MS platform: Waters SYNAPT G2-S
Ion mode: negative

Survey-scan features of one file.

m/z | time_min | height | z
730.574 | 11.19 | 1.3e3 | 1
743.484 | 11.19 | 1.3e3 | -
803.566 | 11.19 | 1.0e3 | -
325.184 | 11.19 | 9.3e2 | -
889.428 | 11.19 | 8.8e2 | -
743.606 | 11.19 | 8.8e2 | -
825.555 | 11.19 | 7.4e2 | -
791.379 | 11.19 | 5.8e2 | -
882.619 | 11.19 | 5.7e2 | -
808.552 | 11.21 | 1.5e3 | -
757.505 | 11.21 | 1.4e3 | -
679.454 | 11.21 | 1.3e3 | -
842.509 | 11.21 | 1.1e3 | -
677.435 | 11.21 | 1.0e3 | -
728.525 | 11.21 | 1.0e3 | -
701.476 | 11.21 | 9.9e2 | -
751.519 | 11.21 | 9.9e2 | -
797.652 | 11.21 | 9.4e2 | -
823.519 | 11.21 | 8.8e2 | -
793.545 | 11.21 | 8.7e2 | -
763.401 | 11.21 | 8.1e2 | -
807.547 | 11.21 | 8.0e2 | -
904.613 | 11.21 | 7.4e2 | -
832.663 | 11.21 | 6.5e2 | -
855.657 | 11.21 | 6.2e2 | -
788.626 | 11.21 | 5.2e2 | -
784.519 | 11.23 | 1.6e3 | -
761.493 | 11.23 | 1.4e3 | -
792.555 | 11.23 | 1.4e3 | -
959.459 | 11.23 | 1.3e3 | -
788.511 | 11.23 | 1.2e3 | -
697.478 | 11.23 | 1.1e3 | -
735.479 | 11.23 | 1.0e3 | -
869.528 | 11.23 | 1.0e3 | -
737.521 | 11.23 | 1.0e3 | -
591.467 | 11.23 | 9.6e2 | -
758.532 | 11.23 | 9.6e2 | -
800.545 | 11.23 | 9.5e2 | -
422.229 | 11.23 | 9.2e2 | -
886.606 | 11.23 | 8.7e2 | -
706.504 | 11.23 | 8.7e2 | -
799.588 | 11.23 | 8.3e2 | -
696.469 | 11.23 | 7.7e2 | -
788.550 | 11.23 | 7.4e2 | -
823.423 | 11.23 | 5.8e2 | -
913.573 | 11.25 | 1.5e3 | -
674.482 | 11.25 | 1.4e3 | -
717.470 | 11.25 | 1.2e3 | 1
660.486 | 11.25 | 1.2e3 | -
726.511 | 11.25 | 1.1e3 | -
780.507 | 11.25 | 1.1e3 | -
773.586 | 11.25 | 1.0e3 | -
820.538 | 11.25 | 9.9e2 | -
727.526 | 11.25 | 9.7e2 | -
802.522 | 11.25 | 9.6e2 | -
911.631 | 11.25 | 9.4e2 | -
661.483 | 11.25 | 9.2e2 | -
702.507 | 11.25 | 9.1e2 | -
834.616 | 11.25 | 8.4e2 | -
871.441 | 11.25 | 7.9e2 | -
752.558 | 11.25 | 7.7e2 | -
875.555 | 11.25 | 7.5e2 | -
779.546 | 11.25 | 6.9e2 | -
864.557 | 11.26 | 1.5e3 | -
764.552 | 11.26 | 1.5e3 | -
785.530 | 11.26 | 1.5e3 | -
821.552 | 11.26 | 1.3e3 | -
675.460 | 11.26 | 1.1e3 | -
337.205 | 11.26 | 1.1e3 | -
801.560 | 11.26 | 1.1e3 | -
806.589 | 11.26 | 9.4e2 | -
702.541 | 11.26 | 9.2e2 | -
606.484 | 11.26 | 8.5e2 | -
468.323 | 11.26 | 7.4e2 | -
820.412 | 11.26 | 7.2e2 | -
791.464 | 11.26 | 7.2e2 | -
647.464 | 11.26 | 7.0e2 | -
561.437 | 11.26 | 6.9e2 | -
785.575 | 11.26 | 6.7e2 | -
891.563 | 11.26 | 6.1e2 | -
702.476 | 11.26 | 4.6e2 | -
820.521 | 11.28 | 1.6e3 | -
689.475 | 11.28 | 1.5e3 | 1
730.508 | 11.28 | 1.4e3 | -
818.563 | 11.28 | 1.3e3 | -
717.503 | 11.28 | 1.2e3 | -
838.553 | 11.28 | 1.1e3 | -
743.494 | 11.28 | 1.1e3 | -
670.435 | 11.28 | 8.8e2 | -
700.528 | 11.28 | 7.9e2 | -
896.609 | 11.28 | 7.8e2 | -
672.523 | 11.28 | 7.4e2 | -
769.551 | 11.28 | 7.0e2 | -
351.363 | 11.28 | 6.8e2 | -
680.615 | 11.28 | 6.6e2 | -
674.510 | 11.28 | 6.2e2 | -
742.505 | 11.30 | 1.3e3 | -
746.560 | 11.30 | 1.3e3 | -
718.535 | 11.30 | 1.0e3 | -
880.614 | 11.30 | 8.9e2 | -
679.485 | 11.30 | 7.9e2 | -
503.413 | 11.30 | 6.7e2 | -
808.618 | 11.30 | 6.4e2 | -
469.256 | 11.30 | 6.3e2 | -
712.490 | 11.31 | 1.4e3 | 1
822.536 | 11.31 | 1.4e3 | -
671.464 | 11.31 | 1.3e3 | -
823.563 | 11.31 | 1.3e3 | -
491.319 | 11.31 | 1.1e3 | -
809.556 | 11.31 | 1.0e3 | -
771.571 | 11.31 | 1.0e3 | -
870.548 | 11.31 | 9.6e2 | -
598.450 | 11.31 | 8.8e2 | -
758.500 | 11.31 | 8.2e2 | -
494.375 | 11.31 | 7.6e2 | -
798.653 | 11.31 | 7.5e2 | 1
294.182 | 11.31 | 6.7e2 | -
784.621 | 11.31 | 6.5e2 | -
517.428 | 11.31 | 5.0e2 | -
795.520 | 11.33 | 1.4e3 | -
867.522 | 11.33 | 1.3e3 | -
860.589 | 11.33 | 1.3e3 | 1
821.525 | 11.33 | 1.2e3 | -
634.442 | 11.33 | 1.0e3 | -
630.477 | 11.33 | 1.0e3 | -
865.543 | 11.33 | 8.8e2 | -
875.481 | 11.33 | 8.7e2 | -
906.630 | 11.33 | 8.0e2 | -
803.519 | 11.33 | 7.0e2 | -
474.362 | 11.33 | 6.1e2 | -
983.454 | 11.33 | 5.1e2 | -
692.493 | 11.35 | 1.1e3 | -
770.521 | 11.35 | 1.1e3 | -
839.537 | 11.35 | 1.0e3 | -
688.494 | 11.35 | 9.3e2 | -
507.386 | 11.35 | 9.2e2 | -
794.561 | 11.35 | 8.4e2 | -
600.465 | 11.35 | 7.4e2 | -
818.498 | 11.35 | 7.1e2 | -
882.619 | 11.35 | 5.9e2 | -
755.524 | 11.35 | 5.4e2 | -
605.376 | 11.38 | 1.3e3 | -
778.572 | 11.38 | 1.2e3 | 1
451.451 | 11.38 | 1.2e3 | -
649.444 | 11.38 | 1.1e3 | -
780.545 | 11.38 | 1.0e3 | -
768.489 | 11.38 | 6.5e2 | -
817.442 | 11.38 | 6.1e2 | -
678.601 | 11.38 | 5.9e2 | -
698.483 | 11.38 | 5.7e2 | -
845.480 | 11.39 | 9.0e2 | -
605.467 | 11.39 | 7.1e2 | -
664.589 | 11.39 | 6.4e2 | -
554.515 | 11.39 | 6.1e2 | -
730.539 | 11.39 | 6.0e2 | -
850.556 | 11.39 | 5.2e2 | -
785.517 | 11.41 | 9.8e2 | -
759.609 | 11.41 | 9.7e2 | -
900.572 | 11.41 | 5.9e2 | -
584.525 | 11.43 | 1.1e3 | 1
780.587 | 11.43 | 9.7e2 | -
700.488 | 11.43 | 8.6e2 | -
750.498 | 11.43 | 8.1e2 | -
818.433 | 11.43 | 5.3e2 | -
891.637 | 11.43 | 4.9e2 | -
757.496 | 11.43 | 4.9e2 | -
768.552 | 11.45 | 1.2e3 | -
766.507 | 11.45 | 1.2e3 | -
353.342 | 11.45 | 1.1e3 | -
777.404 | 11.45 | 9.8e2 | -
538.519 | 11.45 | 4.3e2 | -
792.555 | 11.46 | 1.1e3 | 1
822.549 | 11.46 | 9.4e2 | -
663.447 | 11.46 | 9.0e2 | -
555.384 | 11.46 | 7.9e2 | -
566.479 | 11.46 | 5.9e2 | -
788.513 | 11.46 | 4.5e2 | -
704.486 | 11.48 | 1.3e3 | -
888.674 | 11.48 | 1.1e3 | -
750.537 | 11.48 | 7.7e2 | -
813.555 | 11.48 | 7.4e2 | -
825.548 | 11.48 | 6.0e2 | -
572.436 | 11.48 | 5.9e2 | -
872.537 | 11.48 | 5.9e2 | -
809.508 | 11.48 | 5.8e2 | -
704.521 | 11.48 | 5.8e2 | -
672.524 | 11.48 | 4.5e2 | -
818.518 | 11.50 | 1.2e3 | -
830.670 | 11.50 | 1.2e3 | -
788.535 | 11.50 | 1.1e3 | -
768.542 | 11.50 | 9.9e2 | -
739.419 | 11.50 | 9.8e2 | -
735.484 | 11.50 | 5.0e2 | -
475.379 | 11.50 | 4.9e2 | -
875.463 | 11.50 | 4.6e2 | -
781.539 | 11.50 | 4.1e2 | -
539.452 | 11.50 | 3.7e2 | -
888.462 | 11.50 | 3.7e2 | -
736.521 | 11.51 | 6.9e2 | -
834.608 | 11.51 | 6.7e2 | -
